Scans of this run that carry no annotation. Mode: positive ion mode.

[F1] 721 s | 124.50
1. 58.064:310
2. 59.048:237
3. 59.071:176
4. 65.036:80
5. 69.069:94
6. 72.080:57
7. 73.063:139
8. 77.038:62
9. 81.068:54
10. 84.961:72
11. 87.044:59
12. 91.052:54
13. 93.034:75
14. 93.064:64
15. 106.064:51
16. 107.063:65
17. 108.082:73
18. 109.013:77
19. 111.089:66
20. 114.089:61
21. 115.053:53
22. 116.061:58
23. 118.060:95
24. 118.086:999
25. 119.090:117
26. 121.028:207
27. 121.092:101
28. 122.087:144

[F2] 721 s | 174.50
1. 59.049:323
2. 69.072:302
3. 72.047:337
4. 73.066:282
5. 84.960:521
6. 88.022:276
7. 95.088:277
8. 103.046:312
9. 107.086:389
10. 109.068:414
11. 119.072:369
12. 120.081:349
13. 123.078:289
14. 128.061:411
15. 130.075:387
16. 131.084:389
17. 133.065:459
18. 135.045:568
19. 135.110:343
20. 142.994:354
21. 146.101:273
22. 149.022:999
23. 158.099:541
24. 160.105:372
25. 162.111:550
26. 163.036:450
27. 167.072:366
28. 170.095:282

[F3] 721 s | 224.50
1. 79.054:186
2. 91.055:310
3. 93.068:261
4. 95.088:184
5. 119.085:215
6. 129.069:261
7. 135.081:181
8. 144.081:187
9. 145.102:277
10. 149.026:648
11. 151.076:465
12. 159.068:455
13. 165.093:353
14. 177.055:223
15. 177.128:196
16. 180.177:170
17. 186.092:202
18. 193.088:433
19. 205.159:999
20. 206.166:217
21. 207.163:242
22. 209.116:207
23. 209.176:255
24. 216.146:186
25. 217.108:199
26. 219.178:262
27. 220.185:387
28. 222.112:189

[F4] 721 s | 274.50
1. 57.070:30
2. 95.084:30
3. 114.054:28
4. 117.069:26
5. 120.044:41
6. 121.028:47
7. 146.023:102
8. 149.023:999
9. 150.027:117
10. 152.069:31
11. 159.115:26
12. 161.096:40
13. 197.117:26
14. 201.043:43
15. 203.115:44
16. 205.085:62
17. 213.142:30
18. 215.091:29
19. 217.096:26
20. 219.137:32
21. 221.126:28
22. 223.131:36
23. 229.219:25
24. 237.150:52
25. 241.096:27
26. 255.157:33
27. 261.091:64
28. 263.104:30

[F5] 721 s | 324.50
1. 85.027:57
2. 184.101:35
3. 197.073:45
4. 198.080:64
5. 210.089:65
6. 211.087:65
7. 212.098:129
8. 213.102:90
9. 215.116:90
10. 226.072:103
11. 227.118:151
12. 228.118:36
13. 238.083:40
14. 240.090:67
15. 241.097:447
16. 242.100:101
17. 255.112:659
18. 256.116:142
19. 269.128:71
20. 283.108:999
21. 284.111:292
22. 297.123:52
23. 311.124:37
24. 314.132:66
25. 314.232:112
26. 315.134:858
27. 315.235:48
28. 316.137:314

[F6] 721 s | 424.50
1. 76.038:32
2. 133.099:36
3. 135.118:34
4. 147.117:36
5. 158.081:44
6. 161.131:28
7. 173.132:31
8. 175.149:31
9. 185.127:54
10. 187.149:28
11. 201.165:35
12. 211.147:34
13. 213.163:32
14. 215.182:32
15. 237.150:31
16. 321.257:152
17. 322.258:41
18. 337.242:29
19. 339.266:216
20. 340.270:57
21. 402.284:103
22. 403.287:33
23. 407.153:46
24. 409.215:33
25. 414.297:999
26. 415.302:344
27. 416.315:52
28. 417.309:29

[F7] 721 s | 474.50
1. 221.082:232
2. 337.253:185
3. 341.014:852
4. 342.021:286
5. 412.283:189
6. 414.298:604
7. 415.304:497
8. 422.030:316
9. 429.091:476
10. 430.288:324
11. 432.302:261
12. 444.309:219
13. 445.120:671
14. 446.126:335
15. 447.105:256
16. 448.305:288
17. 453.208:344
18. 454.292:767
19. 455.301:263
20. 461.182:244
21. 462.155:488
22. 466.318:191
23. 469.192:208
24. 470.196:269
25. 470.262:999
26. 471.190:197
27. 471.271:539
28. 472.282:427

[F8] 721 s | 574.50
1. 197.080:247
2. 204.085:263
3. 355.259:598
4. 356.264:236
5. 357.276:999
6. 358.279:187
7. 373.273:476
8. 374.273:170
9. 385.308:362
10. 386.307:160
11. 396.046:162
12. 414.305:275
13. 415.301:178
14. 470.259:623
15. 471.266:182
16. 551.239:156
17. 552.206:155
18. 553.268:156
19. 555.058:151
20. 555.253:248
21. 556.330:197
22. 558.280:191
23. 561.337:259
24. 562.353:223
25. 563.279:346
26. 565.265:152
27. 567.286:199
28. 569.281:439

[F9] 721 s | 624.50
1. 180.102:543
2. 299.144:371
3. 305.187:376
4. 332.142:445
5. 355.070:374
6. 385.311:999
7. 386.313:212
8. 403.323:529
9. 414.303:342
10. 415.316:228
11. 432.314:279
12. 439.340:237
13. 450.323:270
14. 579.352:336
15. 597.360:354
16. 605.270:264
17. 606.187:683
18. 607.286:876
19. 608.311:283
20. 609.312:225
21. 610.185:906
22. 611.182:547
23. 612.190:487
24. 613.357:856
25. 614.363:504
26. 615.378:569
27. 616.372:491
28. 618.370:267

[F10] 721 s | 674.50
1. 315.120:257
2. 317.112:93
3. 333.139:175
4. 347.138:153
5. 385.120:109
6. 448.313:94
7. 461.156:155
8. 477.298:141
9. 511.195:126
10. 529.206:236
11. 629.227:209
12. 647.241:122
13. 650.339:138
14. 651.319:692
15. 652.319:262
16. 653.331:999
17. 654.331:464
18. 655.331:154
19. 660.163:146
20. 660.337:89
21. 661.251:139
22. 664.277:81
23. 665.242:201
24. 665.322:122
25. 666.326:122
26. 667.340:159
27. 668.249:258
28. 669.262:122

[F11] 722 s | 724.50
1. 311.018:131
2. 337.113:181
3. 369.142:534
4. 370.148:146
5. 385.114:999
6. 386.120:244
7. 387.116:83
8. 499.118:146
9. 515.107:330
10. 516.113:92
11. 517.121:110
12. 666.141:72
13. 701.417:128
14. 703.232:203
15. 703.374:86
16. 704.177:92
17. 705.230:159
18. 705.334:109
19. 707.435:82
20. 709.383:132
21. 711.347:90
22. 712.263:130
23. 715.294:188
24. 717.352:95
25. 718.241:87
26. 721.207:794
27. 721.362:106
28. 722.204:336

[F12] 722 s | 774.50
1. 385.113:82
2. 604.791:69
3. 633.760:116
4. 731.683:999
5. 732.695:136
6. 741.163:71
7. 752.467:63
8. 755.396:132
9. 756.409:64
10. 757.199:63
11. 757.359:61
12. 758.204:119
13. 758.406:141
14. 759.206:120
15. 759.405:141
16. 760.059:93
17. 760.198:82
18. 760.414:64
19. 761.650:79
20. 762.094:66
21. 763.307:58
22. 765.219:80
23. 765.360:174
24. 766.368:101
25. 767.339:59
26. 768.508:69
27. 769.348:72
28. 770.413:56

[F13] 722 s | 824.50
1. 731.694:717
2. 777.686:999
3. 778.691:337
4. 799.676:248
5. 801.367:201
6. 801.430:224
7. 804.407:275
8. 805.326:248
9. 805.450:200
10. 807.439:192
11. 808.321:182
12. 810.267:192
13. 811.181:242
14. 811.356:334
15. 812.262:302
16. 813.381:192
17. 815.279:219
18. 816.411:184
19. 817.317:184
20. 818.034:200
21. 818.432:270
22. 819.430:236
23. 820.386:218
24. 820.463:227
25. 821.325:201
26. 822.500:186

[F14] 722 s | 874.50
1. 414.304:425
2. 644.142:430
3. 666.422:435
4. 807.435:392
5. 849.341:491
6. 851.341:656
7. 852.290:562
8. 852.419:562
9. 853.631:627
10. 854.327:384
11. 857.267:384
12. 857.847:404
13. 858.475:564
14. 859.373:633
15. 860.509:405
16. 863.305:455
17. 863.406:454
18. 863.621:406
19. 865.191:387
20. 866.349:386
21. 866.530:478
22. 867.406:999
23. 867.515:431
24. 869.351:566
25. 869.949:362
26. 871.093:407
27. 871.357:498
28. 871.485:544

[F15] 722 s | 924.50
1. 644.143:622
2. 900.649:819
3. 901.441:508
4. 903.319:507
5. 903.556:790
6. 905.288:510
7. 905.492:971
8. 907.975:513
9. 908.432:626
10. 910.553:999
11. 911.460:825
12. 911.923:911
13. 912.496:910
14. 915.460:598
15. 917.438:626
16. 918.582:625
17. 919.751:512
18. 920.072:602
19. 920.529:517
20. 921.350:513
21. 922.461:486
22. 922.512:629

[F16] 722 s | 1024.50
1. 685.252:409
2. 927.909:479
3. 976.664:433
4. 996.398:657
5. 1001.541:414
6. 1002.392:470
7. 1004.210:440
8. 1004.456:416
9. 1005.619:662
10. 1006.523:719
11. 1006.973:416
12. 1007.368:523
13. 1009.510:442
14. 1010.224:692
15. 1010.435:444
16. 1011.393:748
17. 1012.201:441
18. 1013.469:999
19. 1016.299:390
20. 1017.517:498
21. 1018.384:668
22. 1019.053:501
23. 1019.275:443
24. 1019.427:446
25. 1019.537:866
26. 1020.029:419
27. 1020.489:555
28. 1021.463:554

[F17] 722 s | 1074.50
1. 274.094:999
2. 292.103:476
3. 366.134:711
4. 1052.408:576
5. 1052.501:899
6. 1053.592:500
7. 1054.425:498
8. 1055.549:477
9. 1056.173:452
10. 1057.049:477
11. 1057.272:750
12. 1057.802:975
13. 1059.412:599
14. 1059.551:831
15. 1060.400:500
16. 1060.560:980
17. 1060.975:500
18. 1061.830:506
19. 1062.766:526
20. 1064.406:603
21. 1066.444:502
22. 1067.600:501
23. 1068.257:504
24. 1069.282:454
25. 1070.894:555
26. 1071.281:757
27. 1071.454:453
28. 1072.362:506

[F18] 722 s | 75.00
1. 50.012:37
2. 51.023:28
3. 53.002:116
4. 53.039:63
5. 55.054:55
6. 56.049:20
7. 57.067:77
8. 58.063:41
9. 59.050:999
10. 60.051:104
11. 60.081:62
12. 61.028:42
13. 61.039:73
14. 65.040:32
15. 66.046:11
16. 68.046:16
17. 69.043:121
18. 70.065:44
19. 72.079:45
20. 73.066:51

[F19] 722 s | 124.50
1. 56.056:32
2. 58.066:282
3. 59.051:197
4. 59.072:89
5. 65.039:159
6. 69.071:60
7. 70.066:42
8. 71.051:30
9. 72.081:80
10. 73.066:108
11. 77.039:54
12. 79.056:90
13. 80.048:51
14. 81.066:42
15. 84.956:33
16. 91.053:34
17. 93.037:38
18. 93.063:42
19. 100.076:36
20. 108.081:45
21. 109.011:38
22. 113.060:46
23. 114.094:77
24. 116.071:47
25. 117.074:71
26. 118.087:999
27. 121.030:79
28. 122.097:48

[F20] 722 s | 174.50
1. 55.055:300
2. 59.049:335
3. 73.065:459
4. 79.055:297
5. 81.071:283
6. 84.960:500
7. 91.054:328
8. 93.071:244
9. 105.070:494
10. 107.049:304
11. 116.056:272
12. 119.087:276
13. 125.059:247
14. 133.066:327
15. 135.045:707
16. 135.092:295
17. 141.073:299
18. 143.088:374
19. 145.065:340
20. 149.025:999
21. 153.126:250
22. 159.084:268
23. 161.098:257
24. 162.115:566
25. 163.038:272
26. 166.085:299
27. 170.094:368
28. 171.147:594

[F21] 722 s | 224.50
1. 55.053:240
2. 69.069:234
3. 77.037:208
4. 81.070:258
5. 93.070:350
6. 95.085:279
7. 131.085:278
8. 133.099:270
9. 141.001:329
10. 149.022:751
11. 151.076:527
12. 159.067:295
13. 163.146:305
14. 165.054:306
15. 167.104:278
16. 180.173:725
17. 181.157:366
18. 193.086:278
19. 193.124:219
20. 198.179:308
21. 204.152:198
22. 205.159:999
23. 207.158:233
24. 208.171:947
25. 209.170:269
26. 217.111:317
27. 220.180:234
28. 222.105:214

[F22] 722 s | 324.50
1. 85.030:57
2. 184.106:28
3. 198.081:52
4. 210.093:62
5. 211.088:65
6. 212.099:123
7. 213.105:72
8. 215.117:88
9. 226.080:63
10. 227.117:152
11. 228.118:44
12. 238.091:34
13. 240.092:49
14. 241.098:390
15. 242.101:111
16. 255.114:695
17. 256.117:177
18. 269.129:63
19. 283.108:999
20. 284.112:250
21. 297.124:30
22. 311.125:33
23. 314.132:49
24. 314.234:129
25. 315.134:790
26. 315.236:27
27. 316.137:234
28. 317.145:30

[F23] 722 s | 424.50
1. 76.039:32
2. 133.098:29
3. 145.101:32
4. 147.117:32
5. 158.082:51
6. 159.118:29
7. 161.131:40
8. 173.130:28
9. 175.149:39
10. 177.123:29
11. 185.123:35
12. 213.164:48
13. 215.180:46
14. 227.180:27
15. 252.162:30
16. 295.103:26
17. 321.262:117
18. 322.262:29
19. 339.270:229
20. 340.271:54
21. 384.084:57
22. 385.314:47
23. 401.114:62
24. 402.288:68
25. 410.120:31
26. 414.301:999
27. 415.307:340
28. 416.310:65

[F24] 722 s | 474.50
1. 147.066:218
2. 221.082:335
3. 295.098:210
4. 341.018:756
5. 342.022:197
6. 369.120:283
7. 414.297:532
8. 415.302:645
9. 422.033:208
10. 429.083:514
11. 430.090:277
12. 430.293:316
13. 431.086:249
14. 443.172:209
15. 444.166:210
16. 445.117:834
17. 446.121:322
18. 447.121:302
19. 453.217:274
20. 454.292:694
21. 455.288:329
22. 456.286:216
23. 457.183:202
24. 459.156:192
25. 462.159:411
26. 470.264:999
27. 471.269:306
28. 472.293:330

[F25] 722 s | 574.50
1. 197.083:187
2. 204.085:155
3. 315.137:146
4. 355.266:620
5. 356.272:242
6. 357.279:999
7. 358.283:240
8. 373.275:421
9. 374.280:144
10. 385.309:284
11. 414.302:405
12. 415.300:160
13. 454.295:185
14. 470.271:725
15. 471.276:232
16. 551.168:146
17. 551.323:212
18. 555.062:151
19. 555.323:175
20. 557.238:175
21. 561.336:381
22. 562.330:181
23. 563.281:153
24. 564.292:171
25. 565.275:220
26. 568.242:167
27. 569.280:249
28. 570.330:139

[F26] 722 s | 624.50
1. 180.103:598
2. 299.138:365
3. 305.185:337
4. 332.140:524
5. 355.067:701
6. 369.141:281
7. 385.121:252
8. 385.310:999
9. 386.313:251
10. 403.323:450
11. 414.304:763
12. 415.311:283
13. 432.312:451
14. 450.315:253
15. 579.353:400
16. 597.361:311
17. 606.192:739
18. 607.192:250
19. 607.284:930
20. 608.289:359
21. 609.291:238
22. 610.177:880
23. 611.192:436
24. 612.187:344
25. 613.359:951
26. 614.367:411
27. 615.372:399
28. 616.375:571

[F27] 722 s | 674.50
1. 315.096:124
2. 315.134:180
3. 333.142:119
4. 347.135:201
5. 385.113:141
6. 461.161:126
7. 477.301:225
8. 511.202:103
9. 529.209:209
10. 530.206:103
11. 629.223:278
12. 647.238:123
13. 650.326:218
14. 651.318:615
15. 652.326:243
16. 653.324:999
17. 654.324:407
18. 655.298:154
19. 656.344:119
20. 660.161:117
21. 661.260:136
22. 662.289:111
23. 665.251:175
24. 665.325:175
25. 667.270:148
26. 667.349:98
27. 668.244:212
28. 669.262:123

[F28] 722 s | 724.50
1. 311.019:123
2. 337.118:194
3. 369.143:524
4. 370.146:140
5. 385.118:999
6. 386.120:205
7. 387.117:89
8. 515.105:357
9. 516.105:94
10. 517.124:143
11. 701.217:91
12. 701.305:94
13. 702.252:107
14. 703.203:185
15. 703.386:102
16. 704.231:146
17. 705.241:233
18. 706.281:112
19. 709.270:94
20. 710.169:94
21. 712.275:110
22. 713.302:95
23. 715.306:197
24. 716.313:139
25. 718.082:100
26. 721.216:927
27. 721.358:146
28. 722.216:342

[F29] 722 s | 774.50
1. 604.791:63
2. 633.754:75
3. 644.148:62
4. 731.688:999
5. 732.694:219
6. 733.686:69
7. 747.443:69
8. 752.245:61
9. 753.404:73
10. 755.377:134
11. 755.973:64
12. 756.247:105
13. 756.369:94
14. 758.232:108
15. 758.394:226
16. 759.375:108
17. 760.209:129
18. 760.406:67
19. 761.231:62
20. 762.427:97
21. 763.051:76
22. 764.205:62
23. 765.366:126
24. 766.392:70
25. 767.233:70
26. 767.355:97
27. 768.256:94
28. 769.330:77

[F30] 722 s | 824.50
1. 315.141:110
2. 385.120:155
3. 633.762:123
4. 644.125:107
5. 731.693:392
6. 777.697:999
7. 778.692:190
8. 802.468:120
9. 805.324:186
10. 806.461:181
11. 807.295:114
12. 809.360:121
13. 810.360:157
14. 811.347:121
15. 812.398:206
16. 813.190:169
17. 813.366:266
18. 815.299:115
19. 815.419:133
20. 815.680:183
21. 816.739:109
22. 818.458:237
23. 819.287:133
24. 822.518:116

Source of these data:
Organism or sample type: Homo sapiens
MS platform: TripleTOF 5600+
Clinical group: NASH with hepatocellular carcinoma
Material: serum
Method: SWATH positive mode
Project: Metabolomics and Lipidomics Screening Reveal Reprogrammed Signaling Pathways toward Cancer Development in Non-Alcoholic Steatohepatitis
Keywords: NASH, HCC, Cancer, Metabolomics
MassIVE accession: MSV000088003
